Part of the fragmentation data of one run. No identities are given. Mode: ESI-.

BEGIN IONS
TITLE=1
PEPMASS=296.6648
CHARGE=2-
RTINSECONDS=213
120.0809 82
124.0760 582
125.0793 152
134.0966 155
257.1665 103
258.1699 97
259.1824 215
291.1720 234
292.1754 99
296.6657 999
343.1626 110
425.2637 116
468.2465 75
469.2560 64
END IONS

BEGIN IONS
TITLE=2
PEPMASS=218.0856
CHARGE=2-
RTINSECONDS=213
59.0125 44
78.9577 19
79.9562 21
96.9586 49
112.0757 99
118.0649 25
126.0917 136
148.0432 834
170.0820 656
174.0552 66
174.0952 48
196.1280 40
209.1175 18
218.0860 999
END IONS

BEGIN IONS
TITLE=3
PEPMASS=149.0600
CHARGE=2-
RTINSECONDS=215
77.9459 5
149.0602 999
END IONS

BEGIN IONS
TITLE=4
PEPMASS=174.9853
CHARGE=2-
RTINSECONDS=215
68.9947 640
112.9847 999
END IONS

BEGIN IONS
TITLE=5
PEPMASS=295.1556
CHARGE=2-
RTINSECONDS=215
96.9592 306
120.0810 262
123.0682 201
124.0760 999
232.6136 221
245.1666 103
253.1715 170
255.1539 151
257.1664 301
287.1410 136
289.1564 221
291.1727 104
295.1547 977
341.1514 434
END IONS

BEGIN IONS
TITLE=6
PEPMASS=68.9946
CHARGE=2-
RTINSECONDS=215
68.9947 999
END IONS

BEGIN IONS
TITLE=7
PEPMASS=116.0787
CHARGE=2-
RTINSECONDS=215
73.7177 5
76.9213 6
76.9555 8
76.9602 8
80.4167 8
80.4615 5
84.1115 7
84.1169 6
86.3641 6
88.0665 6
96.2291 8
96.8703 6
116.0789 999
133.4832 5
END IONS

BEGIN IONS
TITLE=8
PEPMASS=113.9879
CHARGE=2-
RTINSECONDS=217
68.9947 999
69.9981 982
113.9880 121
END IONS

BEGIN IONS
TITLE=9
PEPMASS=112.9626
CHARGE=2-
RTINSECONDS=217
68.9947 999
END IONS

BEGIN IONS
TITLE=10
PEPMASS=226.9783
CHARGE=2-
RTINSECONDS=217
59.0128 54
68.9947 33
98.0000 109
112.9847 63
183.1388 999
209.1184 124
END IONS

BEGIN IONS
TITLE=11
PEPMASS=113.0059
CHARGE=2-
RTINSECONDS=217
68.9947 999
END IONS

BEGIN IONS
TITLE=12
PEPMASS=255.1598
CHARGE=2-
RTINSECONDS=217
59.0128 14
91.0180 78
93.0332 12
96.9588 15
121.0285 21
135.0082 28
149.0238 155
193.1586 12
211.1696 20
224.1607 38
233.1655 44
237.1506 24
246.1552 160
255.1605 999
END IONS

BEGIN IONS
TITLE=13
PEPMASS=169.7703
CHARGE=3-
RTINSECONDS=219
59.0125 305
71.0126 283
77.9459 114
113.0596 135
115.0392 294
127.0758 999
127.5769 125
169.7703 566
182.1118 118
197.1160 146
209.1541 287
211.1340 174
221.1562 143
224.1589 124
END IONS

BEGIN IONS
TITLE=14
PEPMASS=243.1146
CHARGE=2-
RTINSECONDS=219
59.0127 6
79.9566 16
96.9591 193
130.0862 10
199.1813 7
243.1151 999
345.1398 9
389.2704 7
427.2193 11
END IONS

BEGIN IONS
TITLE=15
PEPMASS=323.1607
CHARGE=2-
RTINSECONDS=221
121.0525 23
136.0760 999
137.0601 89
261.1612 437
305.1485 31
323.1624 92
END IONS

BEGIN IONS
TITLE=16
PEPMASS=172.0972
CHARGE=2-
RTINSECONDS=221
88.0393 105
116.0707 57
128.1073 51
130.0866 999
172.0973 473
END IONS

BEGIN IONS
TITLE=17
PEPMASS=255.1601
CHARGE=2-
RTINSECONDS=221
91.0180 184
93.0332 21
96.9587 20
121.0287 31
135.0081 57
149.0238 453
153.0182 27
193.1592 16
211.1696 21
224.1597 45
233.1653 46
237.1497 31
246.1552 185
255.1604 999
END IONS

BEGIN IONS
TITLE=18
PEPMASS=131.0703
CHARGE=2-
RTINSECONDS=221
68.9946 17
69.0336 50
85.0649 848
113.0602 20
131.0706 999
END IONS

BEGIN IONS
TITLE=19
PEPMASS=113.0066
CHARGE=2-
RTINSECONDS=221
68.9947 999
END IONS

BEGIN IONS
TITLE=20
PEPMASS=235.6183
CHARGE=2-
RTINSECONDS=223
79.9560 10
95.9507 8
96.9591 157
98.9547 10
192.0671 7
235.6194 999
329.1439 7
330.1479 9
END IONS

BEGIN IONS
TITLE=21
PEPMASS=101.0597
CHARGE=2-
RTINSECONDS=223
56.9948 34
60.9917 20
83.4197 6
91.5544 5
101.0599 999
107.8827 7
END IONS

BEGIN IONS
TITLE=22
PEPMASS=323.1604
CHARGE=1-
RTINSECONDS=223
121.0525 27
136.0760 999
137.0601 91
261.1615 447
279.1736 25
305.1518 32
323.1623 69
END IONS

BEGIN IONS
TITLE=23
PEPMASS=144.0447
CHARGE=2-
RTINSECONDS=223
116.0496 19
126.0339 12
144.0448 999
END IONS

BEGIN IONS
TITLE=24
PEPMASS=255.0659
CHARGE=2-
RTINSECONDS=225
65.0020 18
91.0179 231
93.0333 22
121.0287 29
135.0081 60
149.0238 438
211.1694 9
224.1597 36
233.1658 33
237.1499 22
246.1552 102
255.0663 999
END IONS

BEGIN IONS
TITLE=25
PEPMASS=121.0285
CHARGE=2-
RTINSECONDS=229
91.0175 10
92.0257 18
93.0334 24
95.0125 9
108.0207 23
121.0287 999
END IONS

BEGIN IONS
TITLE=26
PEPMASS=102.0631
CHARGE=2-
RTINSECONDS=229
70.6269 16
70.7014 19
70.8715 17
74.8158 17
76.9558 21
77.0947 31
77.0994 21
77.1263 20
77.9457 22
84.1986 18
84.2673 20
92.5494 16
102.0632 999
111.3254 18
END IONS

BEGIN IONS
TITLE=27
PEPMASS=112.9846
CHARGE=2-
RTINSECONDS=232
68.9947 999
112.9847 60
END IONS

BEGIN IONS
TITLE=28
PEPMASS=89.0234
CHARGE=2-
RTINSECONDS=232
69.9300 15
71.0125 21
76.1456 17
76.1964 15
79.5508 15
79.5565 13
79.5718 19
83.2056 20
83.2353 16
87.0075 22
87.2046 14
87.2673 15
89.0234 999
107.8906 16
END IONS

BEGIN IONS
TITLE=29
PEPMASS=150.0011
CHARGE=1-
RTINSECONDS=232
107.0367 29
122.0060 6
150.0014 999
END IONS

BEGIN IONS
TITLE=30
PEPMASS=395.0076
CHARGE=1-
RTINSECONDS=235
359.0316 125
395.0081 999
END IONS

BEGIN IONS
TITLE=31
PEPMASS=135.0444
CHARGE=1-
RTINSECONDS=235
76.8717 294
77.9493 393
83.8733 424
83.9846 367
84.0021 329
87.9755 345
91.0544 863
135.0438 999
END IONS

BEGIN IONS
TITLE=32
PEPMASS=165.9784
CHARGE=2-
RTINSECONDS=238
57.9746 107
63.9435 7
72.9921 15
79.9563 62
102.0343 19
120.0527 20
134.0063 191
148.0479 106
165.9787 999
END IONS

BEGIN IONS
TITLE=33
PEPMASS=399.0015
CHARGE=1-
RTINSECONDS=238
77.0261 9
77.0516 6
77.0570 6
77.9438 7
87.0077 7
96.9706 6
107.8772 7
119.0857 6
143.0338 6
175.0807 7
183.8906 10
361.0289 78
363.0250 51
399.0028 999
END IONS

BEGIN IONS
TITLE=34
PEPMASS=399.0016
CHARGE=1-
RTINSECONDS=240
77.9465 5
361.0284 70
363.0280 42
399.0027 999
END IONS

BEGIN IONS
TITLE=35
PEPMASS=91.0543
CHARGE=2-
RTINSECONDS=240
59.9663 131
74.9898 999
75.9612 49
93.0004 676
END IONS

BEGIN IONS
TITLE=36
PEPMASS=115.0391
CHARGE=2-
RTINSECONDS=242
58.9384 205
64.4188 225
76.2911 225
76.3427 234
77.9475 262
79.6441 247
83.3808 318
83.3867 273
83.4463 219
87.2993 247
87.3052 206
91.5074 263
115.0393 999
133.7076 275
END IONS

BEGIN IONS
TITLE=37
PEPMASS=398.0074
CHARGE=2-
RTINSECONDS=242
70.6997 7
79.6135 9
79.6977 7
83.2075 8
91.4334 7
95.9505 8
96.2279 11
107.8834 7
210.4332 12
220.6809 8
300.3225 16
360.0338 26
362.0314 78
398.0086 999
END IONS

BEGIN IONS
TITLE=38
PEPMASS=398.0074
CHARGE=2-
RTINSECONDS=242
76.9102 7
77.9437 10
80.3649 8
83.9241 7
84.9710 7
86.3661 8
88.0163 8
107.8813 8
133.2516 7
155.4312 21
210.4284 9
360.0348 32
362.0319 76
398.0086 999
END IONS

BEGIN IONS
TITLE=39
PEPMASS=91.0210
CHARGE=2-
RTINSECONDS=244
59.9663 117
74.9898 999
75.9612 51
91.0212 182
93.0004 700
END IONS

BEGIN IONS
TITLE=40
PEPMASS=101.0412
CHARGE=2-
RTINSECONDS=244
101.0599 999
END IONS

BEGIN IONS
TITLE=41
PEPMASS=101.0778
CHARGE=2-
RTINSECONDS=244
101.0599 999
END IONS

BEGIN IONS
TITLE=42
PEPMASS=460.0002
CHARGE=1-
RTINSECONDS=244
61.9873 999
460.0014 116
END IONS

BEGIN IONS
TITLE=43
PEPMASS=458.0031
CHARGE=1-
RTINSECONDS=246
61.9873 999
458.0045 131
END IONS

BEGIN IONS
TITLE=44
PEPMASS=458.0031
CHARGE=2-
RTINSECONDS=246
61.9873 999
458.0040 139
END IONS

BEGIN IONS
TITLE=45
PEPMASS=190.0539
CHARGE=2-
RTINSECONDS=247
84.0313 20
84.0444 137
84.1385 21
88.0600 22
98.0601 150
107.8874 24
112.0392 34
121.7916 22
142.0504 852
146.0605 24
148.0432 999
183.8421 22
190.0543 794
END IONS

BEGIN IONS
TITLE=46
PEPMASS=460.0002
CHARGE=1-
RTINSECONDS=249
61.9873 999
460.0014 133
END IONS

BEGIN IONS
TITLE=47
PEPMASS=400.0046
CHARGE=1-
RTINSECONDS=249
77.9480 13
107.8856 16
127.1418 13
149.8619 11
362.0321 78
364.0299 54
400.0059 999
END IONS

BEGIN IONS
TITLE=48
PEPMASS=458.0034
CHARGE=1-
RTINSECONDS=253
61.9873 999
397.0063 22
458.0037 135
END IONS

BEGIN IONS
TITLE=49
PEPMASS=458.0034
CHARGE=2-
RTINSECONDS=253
61.9873 999
458.0042 124
END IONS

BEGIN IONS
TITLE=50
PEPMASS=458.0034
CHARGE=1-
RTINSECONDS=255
61.9873 999
397.0056 21
458.0042 132
END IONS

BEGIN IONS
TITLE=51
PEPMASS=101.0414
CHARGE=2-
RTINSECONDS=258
101.0599 999
END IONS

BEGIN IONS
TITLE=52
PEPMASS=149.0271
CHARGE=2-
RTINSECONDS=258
70.7919 38
73.8367 44
77.1311 41
77.1365 44
77.2206 46
77.7914 38
88.2071 50
101.0232 181
107.8742 44
121.7816 41
133.5709 49
149.0271 999
155.7960 48
155.8110 38
END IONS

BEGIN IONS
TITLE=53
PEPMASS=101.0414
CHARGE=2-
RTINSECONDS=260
101.0599 999
END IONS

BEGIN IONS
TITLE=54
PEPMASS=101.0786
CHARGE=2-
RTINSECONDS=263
101.0599 999
END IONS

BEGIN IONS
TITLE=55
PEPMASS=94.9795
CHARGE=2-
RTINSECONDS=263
76.9690 999
94.9796 436
END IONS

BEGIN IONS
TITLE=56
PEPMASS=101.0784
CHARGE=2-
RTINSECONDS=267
76.7493 955
76.7545 913
83.8910 913
87.8491 858
96.2251 999
END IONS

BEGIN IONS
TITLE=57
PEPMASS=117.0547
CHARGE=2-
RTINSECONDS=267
71.0492 772
117.0548 999
END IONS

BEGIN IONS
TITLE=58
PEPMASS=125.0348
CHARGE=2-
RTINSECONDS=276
76.9466 56
76.9851 68
77.9495 55
80.4046 58
80.4521 58
80.4839 68
83.9945 54
84.1009 56
84.1447 69
88.1049 79
107.8869 72
125.0346 999
133.6317 68
133.6424 73
END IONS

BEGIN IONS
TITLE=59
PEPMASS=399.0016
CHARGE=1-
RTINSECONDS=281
75.9024 10
84.0672 11
84.0729 9
84.1080 12
87.9931 10
107.8745 11
155.9146 18
184.2131 9
204.9615 10
215.8966 10
361.0288 83
363.0273 35
399.0025 999
END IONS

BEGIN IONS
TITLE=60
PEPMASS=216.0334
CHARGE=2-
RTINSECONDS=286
79.9563 211
80.9641 290
136.0396 19
200.0026 25
201.0099 635
216.0336 999
END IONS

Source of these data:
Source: Homo sapiens
MS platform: Thermo Q Exactive HF hybrid Orbitrap
Preparation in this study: Stool polar metabolite extraction at 10 mg/mL; HILIC (SeQuant ZIC-pHILIC) LC-MS/MS on Thermo Q Exactive HF with data-dependent acquisition.
Clinical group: peanut allergic
Material: feces
This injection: chromatography: HILIC; SeQuant ZIC-pHILIC (150 x 2.1 mm,5um); allergic infant: Allergic 8 yrs
Project: Stool global metabolite levels in peanut allergy (Part 2)
